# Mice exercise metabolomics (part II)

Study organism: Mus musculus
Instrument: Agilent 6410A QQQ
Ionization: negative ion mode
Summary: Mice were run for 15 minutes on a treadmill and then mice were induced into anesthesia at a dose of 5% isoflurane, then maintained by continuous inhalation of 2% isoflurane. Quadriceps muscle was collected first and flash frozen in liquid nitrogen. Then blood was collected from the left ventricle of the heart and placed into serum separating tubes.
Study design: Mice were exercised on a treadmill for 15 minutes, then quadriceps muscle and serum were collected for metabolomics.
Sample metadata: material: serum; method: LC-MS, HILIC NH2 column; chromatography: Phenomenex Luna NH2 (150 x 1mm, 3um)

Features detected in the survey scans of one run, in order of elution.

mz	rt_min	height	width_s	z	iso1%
290.905	21.97	7.7e2	5	-	-
249.044	21.99	1.4e3	21	-	-
380.908	21.99	1.1e3	13	-	-
191.027	21.99	1.0e3	6	-	-
456.838	21.99	9.4e2	50	-	-
188.944	21.99	8.2e2	18	-	-
176.986	22.00	1.8e3	28	-	-
209.073	22.00	1.1e3	21	-	-
318.891	22.00	1.0e3	23	-	-
357.000	22.00	7.3e2	32	-	-
141.021	22.02	1.6e3	14	-	-
165.026	22.02	1.0e3	23	-	-
209.940	22.04	1.4e3	58	-	-
196.910	22.04	1.2e3	7	-	-
248.980	22.04	1.1e3	11	-	-
285.107	22.05	1.8e3	11	-	-
157.128	22.05	1.5e3	51	-	-
138.945	22.05	1.4e3	33	-	-
230.921	22.05	1.2e3	38	-	-
212.936	22.05	8.1e2	13	-	-
174.063	22.07	1.3e3	21	-	-
270.894	22.07	7.5e2	11	-	-
285.103	22.09	1.9e3	8	-	-
141.018	22.10	1.3e3	9	-	-
173.083	22.10	1.3e3	7	-	-
168.966	22.10	9.2e2	17	-	-
325.026	22.10	9.0e2	20	-	-
265.051	22.10	8.5e2	18	-	-
195.038	22.10	8.1e2	15	-	-
191.024	22.12	1.0e3	10	-	-
143.111	22.12	8.4e2	16	-	-
366.900	22.14	1.2e3	24	-	-
254.962	22.14	1.1e3	13	-	-
138.948	22.14	1.1e3	6	-	-
248.976	22.15	1.3e3	24	-	-
254.914	22.15	1.1e3	7	-	-
275.111	22.15	7.9e2	9	-	-
285.052	22.20	1.8e3	42	-	-
198.958	22.20	1.4e3	11	-	-
196.909	22.22	1.2e3	9	-	-
293.894	22.22	8.2e2	28	-	-
287.916	22.24	1.5e3	5	-	-
311.912	22.24	1.2e3	40	-	-
267.071	22.24	1.1e3	13	-	-
132.941	22.24	9.0e2	34	-	-
276.934	22.24	8.9e2	34	-	-
192.071	22.25	8.2e2	13	-	-
285.102	22.27	1.8e3	8	-	-
122.974	22.27	1.5e3	30	-	-
174.064	22.29	1.1e3	32	-	-
197.041	22.29	8.7e2	38	-	-
332.912	22.29	7.4e2	13	-	-
126.908	22.29	7.4e2	15	-	-
59.018	22.30	1.4e3	190	-	-
366.897	22.30	9.1e2	16	-	-
193.057	22.34	1.6e3	11	-	-
137.942	22.34	1.3e3	142	-	-
141.019	22.34	1.1e3	8	-	-
372.972	22.34	8.5e2	12	-	-
191.028	22.34	7.5e2	7	-	-
272.888	22.35	1.6e3	10	-	-
254.911	22.35	1.5e3	93	-	-
209.938	22.35	1.2e3	19	-	-
193.061	22.37	1.5e3	22	-	-
177.043	22.37	1.3e3	14	-	-
138.979	22.37	1.1e3	30	-	-
209.070	22.37	9.3e2	6	-	-
330.920	22.39	1.4e3	8	-	-
195.039	22.39	1.0e3	10	-	-
318.889	22.39	1.0e3	11	-	-
261.061	22.39	9.4e2	37	-	-
275.111	22.39	9.4e2	6	-	-
249.040	22.40	1.1e3	14	-	-
260.924	22.40	1.1e3	42	-	-
254.914	22.44	1.3e3	4	-	-
141.023	22.44	1.3e3	10	-	-
196.915	22.44	1.2e3	16	-	-
289.920	22.44	7.5e2	19	-	-
272.893	22.45	1.6e3	5	-	-
176.988	22.45	1.5e3	4	-	-
283.270	22.45	1.4e3	25	-	-
177.046	22.45	1.4e3	22	-	-
216.923	22.45	9.9e2	31	-	-
314.911	22.49	1.5e3	35	-	-
276.938	22.49	8.1e2	9	-	-
332.919	22.50	9.8e2	28	-	-
198.962	22.52	1.6e3	26	-	-
274.887	22.52	1.6e3	24	-	-
265.051	22.52	8.9e2	16	-	-
316.889	22.54	8.7e2	19	-	-
141.020	22.55	1.4e3	18	-	-
249.043	22.55	1.2e3	27	-	-
439.881	22.55	1.1e3	88	-	-
267.068	22.55	1.1e3	7	-	-
211.935	22.55	7.9e2	31	-	-
270.889	22.55	7.8e2	21	-	-
122.974	22.57	1.5e3	14	-	-
191.029	22.59	1.1e3	9	-	-
293.898	22.59	8.8e2	24	-	-
230.920	22.60	1.3e3	24	-	-
253.025	22.62	1.5e3	77	-	-
168.967	22.62	9.1e2	10	-	-
176.986	22.64	1.7e3	81	-	-
254.911	22.64	1.4e3	22	-	-
397.870	22.64	1.2e3	9	-	-
290.909	22.64	7.7e2	15	-	-
294.895	22.65	1.0e3	30	-	-
171.144	22.65	8.4e2	54	-	-
98.958	22.67	1.7e3	31	-	-
274.890	22.67	1.4e3	9	-	-
138.975	22.67	9.3e2	8	-	-
456.834	22.67	8.8e2	26	-	-
318.892	22.69	1.1e3	33	1	33
155.065	22.69	8.7e2	14	-	-
276.935	22.70	1.1e3	24	-	-
259.926	22.72	1.7e3	50	-	-
198.960	22.72	1.5e3	11	-	-
248.978	22.72	1.3e3	41	-	-
230.923	22.72	1.2e3	7	-	-
806.988	22.72	1.1e3	58	-	-
313.914	22.72	8.0e2	39	-	-
138.947	22.74	1.5e3	13	-	-
209.941	22.74	1.2e3	8	-	-
132.944	22.74	8.1e2	8	-	-
283.269	22.75	1.6e3	51	-	-
157.129	22.75	1.5e3	31	-	-
314.915	22.75	1.3e3	8	-	-
216.929	22.75	1.0e3	5	-	-
578.821	22.75	9.8e2	75	-	-
141.019	22.77	1.3e3	9	-	-
121.036	22.79	9.2e2	14	-	-
188.946	22.79	7.4e2	22	-	-
290.905	22.79	7.2e2	8	-	-
380.907	22.80	1.4e3	52	-	-
191.024	22.80	1.1e3	39	-	-
473.847	22.80	8.7e2	12	-	-
192.074	22.80	8.7e2	34	-	-
255.029	22.80	8.3e2	21	-	-
275.110	22.80	7.7e2	8	-	-
352.862	22.82	1.0e3	44	-	-
253.025	22.84	1.6e3	58	-	-
260.927	22.85	1.3e3	22	-	-
165.030	22.85	8.4e2	21	-	-
196.997	22.85	7.2e2	11	-	-
314.912	22.87	1.6e3	5	-	-
265.051	22.87	9.1e2	32	-	-
138.944	22.89	1.4e3	19	-	-
414.879	22.89	1.2e3	57	-	-
132.942	22.89	9.0e2	16	-	-
230.920	22.90	1.3e3	13	-	-
439.883	22.90	9.3e2	28	-	-
122.973	22.92	1.6e3	122	-	-
198.963	22.92	1.5e3	14	-	-
254.912	22.94	1.8e3	53	-	-
274.886	22.95	1.6e3	34	-	-
330.921	22.95	1.5e3	18	-	-
141.020	22.97	1.3e3	18	-	-
330.925	23.00	1.8e3	107	-	-
312.991	23.00	8.2e2	18	-	-
209.941	23.02	1.3e3	13	-	-
152.945	23.02	1.1e3	47	-	-
143.115	23.02	8.0e2	11	-	-
357.000	23.04	8.6e2	48	-	-
259.926	23.05	1.7e3	18	-	-
439.877	23.05	1.3e3	10	-	-
209.072	23.05	1.2e3	45	-	-
476.841	23.07	7.7e2	13	-	-
157.130	23.09	1.2e3	19	-	-
366.899	23.09	1.1e3	13	-	-
379.914	23.09	7.4e2	17	-	-
366.902	23.10	9.5e2	11	-	-
143.112	23.10	8.6e2	8	-	-
442.870	23.10	7.7e2	31	-	-
157.126	23.12	1.5e3	10	-	-
248.978	23.12	1.2e3	49	-	-
370.873	23.12	1.1e3	39	-	-
456.836	23.12	9.2e2	19	-	-
214.918	23.14	1.8e3	7	1	23
475.846	23.14	8.5e2	67	-	-
192.073	23.15	7.6e2	15	-	-
293.896	23.17	1.2e3	35	-	-
121.032	23.17	1.0e3	48	-	-
414.878	23.17	9.8e2	18	1	41
195.038	23.17	7.4e2	11	-	-
230.923	23.19	1.6e3	30	-	-
270.890	23.20	7.7e2	13	-	-
456.839	23.20	7.7e2	8	-	-
249.040	23.22	1.2e3	25	-	-
216.926	23.22	1.0e3	35	-	-
267.074	23.22	7.4e2	10	-	-
325.028	23.22	7.4e2	18	-	-
274.890	23.24	1.5e3	8	-	-
138.948	23.24	1.3e3	5	-	-
270.939	23.25	1.0e3	8	-	-
441.877	23.25	8.7e2	67	-	-
272.891	23.27	1.6e3	10	-	-
126.911	23.27	7.5e2	6	-	-
196.909	23.29	1.4e3	14	-	-
412.829	23.29	8.5e2	46	-	-
171.141	23.29	8.3e2	14	-	-
311.913	23.30	1.6e3	55	-	-
174.062	23.30	1.0e3	8	-	-
705.995	23.32	1.1e3	294	-	-
294.895	23.35	1.2e3	17	-	-
174.064	23.35	1.1e3	63	-	-
259.927	23.37	1.4e3	12	-	-
254.964	23.37	1.4e3	74	-	-
152.944	23.37	9.7e2	18	-	-
255.028	23.37	7.5e2	9	-	-
276.938	23.39	1.1e3	15	-	-
449.293	23.39	8.4e2	16	-	-
195.943	23.39	7.6e2	32	-	-
191.027	23.40	8.3e2	23	-	-
165.030	23.42	8.3e2	13	-	-
314.914	23.44	1.6e3	8	-	-
325.032	23.44	9.5e2	7	-	-
270.893	23.44	7.5e2	11	-	-
314.911	23.45	1.6e3	30	-	-
370.874	23.47	1.1e3	103	-	-
350.862	23.47	8.5e2	75	-	-
356.999	23.47	7.8e2	20	-	-
293.894	23.49	1.4e3	24	-	-
192.074	23.49	7.4e2	13	-	-
272.886	23.50	1.6e3	9	1	20
260.925	23.50	1.5e3	55	-	-
366.901	23.50	1.2e3	14	-	-
168.967	23.50	1.2e3	18	-	-
115.082	23.50	8.9e2	10	-	-
265.050	23.50	7.3e2	10	-	-
289.914	23.52	8.3e2	19	-	-
261.063	23.54	1.1e3	44	-	-
311.911	23.55	1.3e3	10	-	-
500.842	23.55	1.1e3	38	-	-
195.038	23.55	7.6e2	32	-	-
325.026	23.55	7.3e2	12	-	-
352.862	23.57	1.1e3	45	-	-
267.068	23.57	9.1e2	30	-	-
254.961	23.60	1.5e3	12	-	-
198.961	23.62	1.5e3	53	-	-
433.299	23.62	7.8e2	33	-	-
285.053	23.64	1.6e3	19	-	-
318.892	23.65	1.3e3	113	-	-
275.112	23.65	1.1e3	49	-	-
316.892	23.65	9.0e2	21	-	-
141.020	23.67	1.3e3	54	-	-
476.843	23.69	8.2e2	46	-	-
325.033	23.69	7.7e2	7	-	-
395.873	23.70	1.3e3	137	-	-
209.939	23.72	1.5e3	44	-	-
352.862	23.74	1.6e3	45	-	-
414.880	23.74	1.3e3	30	1	41
126.909	23.74	9.0e2	13	-	-
380.904	23.75	1.5e3	25	-	-
196.995	23.75	1.1e3	9	-	-
143.112	23.75	1.0e3	68	-	-
253.022	23.79	1.5e3	11	-	-
316.886	23.79	9.2e2	14	-	-
290.908	23.79	8.1e2	26	-	-
192.908	23.82	7.3e2	14	-	-
256.242	23.84	7.9e2	79	-	-
260.923	23.85	1.5e3	20	-	-
138.944	23.85	1.5e3	61	-	-
398.869	23.85	1.3e3	121	-	-
293.895	23.85	1.3e3	12	-	-
267.066	23.85	8.6e2	10	-	-
192.075	23.85	7.5e2	30	-	-
209.073	23.89	1.2e3	75	-	-
249.042	23.89	1.1e3	30	-	-
275.110	23.89	1.0e3	19	-	-
395.871	23.90	1.3e3	86	-	-
350.859	23.90	7.4e2	9	-	-
270.890	23.92	9.2e2	23	-	-
177.043	23.94	1.4e3	27	-	-
174.062	23.94	1.1e3	17	-	-
230.921	23.95	1.8e3	80	-	-
578.819	23.97	1.0e3	80	-	-
517.855	23.97	9.5e2	28	-	-
126.909	23.97	7.5e2	25	-	-
414.874	23.99	1.1e3	14	-	-
293.893	23.99	1.0e3	8	-	-
196.997	23.99	9.1e2	7	-	-
254.911	24.00	1.7e3	47	-	-
196.911	24.00	1.7e3	27	-	-
366.893	24.00	9.9e2	11	-	-
235.927	24.02	7.5e2	13	-	-
283.270	24.04	1.5e3	94	-	-
398.870	24.07	1.1e3	14	-	-
195.040	24.07	9.3e2	18	-	-
121.031	24.07	7.6e2	13	-	-
274.889	24.09	1.6e3	10	-	-
366.901	24.09	1.1e3	15	-	-
188.943	24.09	7.4e2	20	-	-
265.047	24.10	9.2e2	39	-	-
294.895	24.14	1.1e3	43	-	-
267.070	24.14	9.2e2	21	-	-
476.844	24.14	7.6e2	63	-	-
325.025	24.15	8.7e2	8	-	-
216.924	24.15	8.1e2	14	-	-
311.912	24.17	1.5e3	53	-	-
152.944	24.17	1.2e3	29	-	-
248.977	24.17	1.2e3	40	-	-
209.940	24.19	1.5e3	106	-	-
157.128	24.20	1.4e3	33	-	-
398.867	24.20	1.2e3	32	-	-
115.081	24.24	9.6e2	79	-	-
94.984	24.24	7.7e2	10	-	-
958.972	24.25	8.5e2	34	-	-
216.921	24.25	8.3e2	9	-	-
133.003	24.25	7.9e2	43	-	-
412.829	24.27	7.7e2	32	-	-
272.892	24.29	1.6e3	6	-	-
276.934	24.29	1.1e3	15	-	-
356.999	24.29	8.7e2	30	-	-
195.944	24.29	8.5e2	36	-	-
289.915	24.29	8.0e2	36	-	-
475.846	24.30	1.2e3	54	-	-
174.064	24.30	1.1e3	40	-	-
192.075	24.30	7.4e2	11	-	-
397.870	24.32	1.6e3	98	-	-
293.896	24.32	1.3e3	61	-	-
265.051	24.32	9.2e2	12	-	-
152.946	24.32	9.0e2	12	-	-
517.857	24.32	7.5e2	35	-	-
177.047	24.34	1.5e3	40	-	-
456.836	24.35	1.1e3	95	-	-
249.040	24.37	1.1e3	12	-	-
256.244	24.39	8.0e2	10	-	-
274.886	24.40	1.7e3	87	-	-
248.977	24.40	1.2e3	7	-	-
500.844	24.40	8.8e2	31	-	-
191.028	24.40	7.8e2	7	-	-
366.896	24.42	1.2e3	23	-	-
398.870	24.42	1.2e3	7	-	-
578.823	24.42	9.9e2	17	-	-
138.977	24.44	8.7e2	23	-	-
249.043	24.45	1.5e3	41	-	-
260.924	24.45	1.4e3	13	-	-
316.891	24.45	9.5e2	39	-	-
379.914	24.45	8.7e2	33	-	-
275.111	24.47	9.8e2	34	-	-
198.962	24.49	1.4e3	6	-	-
313.913	24.49	1.1e3	91	-	-
155.065	24.49	9.1e2	89	-	-
248.981	24.50	1.1e3	8	-	-
216.924	24.50	9.2e2	32	-	-
449.297	24.52	7.5e2	6	-	-
473.850	24.52	7.3e2	45	-	-
157.131	24.54	1.2e3	20	-	-
442.873	24.54	1.1e3	75	-	-
534.813	24.55	1.3e3	196	1	40
174.066	24.57	1.2e3	30	-	-
192.076	24.59	9.0e2	16	-	-
500.846	24.59	8.7e2	29	-	-
254.963	24.60	1.4e3	105	-	-
380.907	24.62	1.3e3	28	-	-
254.908	24.62	1.2e3	6	-	-
141.023	24.62	1.1e3	29	-	-
312.987	24.62	8.8e2	38	-	-
195.941	24.62	8.4e2	7	-	-
255.030	24.62	7.3e2	14	-	-
272.888	24.64	1.7e3	39	-	-
143.111	24.64	7.8e2	12	-	-
365.893	24.65	7.4e2	11	-	-
188.946	24.69	7.8e2	41	-	-
294.895	24.70	1.2e3	39	-	-
254.913	24.74	1.4e3	7	-	-
311.914	24.75	1.4e3	31	-	-
276.933	24.75	1.3e3	8	-	-
230.924	24.80	1.5e3	8	-	-
198.914	24.80	7.4e2	14	-	-
253.027	24.82	1.8e3	16	-	-
260.924	24.82	1.7e3	54	-	-
414.879	24.82	1.5e3	58	-	-
318.891	24.82	1.4e3	51	-	-
332.920	24.82	1.2e3	9	-	-
176.986	24.84	1.6e3	35	-	-
152.944	24.84	1.0e3	38	-	-
254.908	24.85	1.5e3	8	-	-
122.973	24.87	1.6e3	79	-	-
198.959	24.87	1.4e3	6	-	-
380.909	24.87	1.4e3	20	-	-
475.846	24.87	1.1e3	50	-	-
168.968	24.89	1.2e3	130	-	-
121.035	24.90	1.0e3	34	-	-
316.894	24.90	8.7e2	9	-	-
287.916	24.92	1.7e3	24	-	-
171.145	24.92	7.4e2	16	-	-
325.027	24.94	9.5e2	20	-	-
414.880	24.95	1.5e3	21	-	-
357.001	24.95	8.4e2	21	-	-
235.001	24.95	7.4e2	12	-	-
364.896	24.97	1.5e3	7	-	-
275.116	24.97	8.7e2	6	-	-
141.020	24.99	1.1e3	46	-	-
192.910	24.99	7.8e2	21	-	-
379.910	24.99	7.2e2	26	-	-
196.912	25.00	1.5e3	56	-	-
261.064	25.00	9.9e2	14	-	-
211.938	25.00	8.0e2	14	-	-
352.863	25.02	1.3e3	79	-	-
